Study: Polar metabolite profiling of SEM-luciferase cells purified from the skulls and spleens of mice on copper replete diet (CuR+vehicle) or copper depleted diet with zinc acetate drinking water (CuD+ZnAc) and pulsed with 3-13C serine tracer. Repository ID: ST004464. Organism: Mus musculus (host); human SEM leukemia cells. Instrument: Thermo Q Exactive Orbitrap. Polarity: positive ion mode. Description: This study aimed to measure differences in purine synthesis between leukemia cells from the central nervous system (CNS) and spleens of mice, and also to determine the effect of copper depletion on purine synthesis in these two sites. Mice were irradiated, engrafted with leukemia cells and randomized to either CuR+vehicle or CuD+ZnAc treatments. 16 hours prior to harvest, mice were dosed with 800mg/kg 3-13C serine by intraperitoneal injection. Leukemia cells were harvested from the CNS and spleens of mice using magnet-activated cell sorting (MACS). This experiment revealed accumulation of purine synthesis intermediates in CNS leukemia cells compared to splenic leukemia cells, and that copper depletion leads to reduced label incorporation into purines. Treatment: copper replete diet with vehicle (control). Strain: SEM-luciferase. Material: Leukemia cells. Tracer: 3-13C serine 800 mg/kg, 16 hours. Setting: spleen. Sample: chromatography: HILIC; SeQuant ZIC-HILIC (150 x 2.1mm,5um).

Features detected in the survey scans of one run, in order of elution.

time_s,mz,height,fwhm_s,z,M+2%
45,377.307,9.8e4,27,-,-
45,316.198,9.0e4,23,-,-
47,139.987,1.1e5,28,-,-
47,309.215,1.1e5,64,-,-
47,270.235,9.9e4,16,-,-
48,75.093,7.1e4,11,-,-
49,272.178,8.1e4,11,-,-
50,196.133,9.2e4,9,-,-
51,149.082,1.8e5,15,-,-
51,126.066,1.6e5,41,-,-
51,127.086,1.6e5,43,-,-
51,156.076,1.4e5,13,-,-
51,143.081,1.3e5,25,-,-
51,168.112,1.2e5,15,-,-
51,284.197,8.9e4,14,-,-
51,124.075,8.0e4,15,-,-
53,97.076,4.1e5,11,-,-
53,103.086,3.1e5,9,-,-
53,154.097,3.0e5,6,-,-
53,110.071,2.1e5,40,-,-
53,179.092,1.8e5,39,-,-
53,138.066,1.8e5,87,-,-
53,138.102,1.6e5,16,-,-
53,99.055,1.4e5,25,-,-
53,99.091,1.1e5,34,-,-
53,129.102,9.5e4,8,-,-
53,302.185,9.0e4,34,-,-
54,312.114,9.9e4,21,-,-
54,115.050,9.8e4,14,-,-
54,252.153,8.3e4,9,-,-
54,332.265,7.7e4,9,-,-
54,301.078,7.5e4,13,-,-
55,74.095,2.8e5,9,-,-
55,125.090,1.9e5,6,-,-
55,210.195,1.0e5,36,-,-
55,150.112,8.6e4,13,-,-
55,484.224,7.9e4,7,-,-
55,571.427,6.8e4,8,-,-
56,170.153,9.4e4,34,-,-
56,298.116,8.3e4,27,-,-
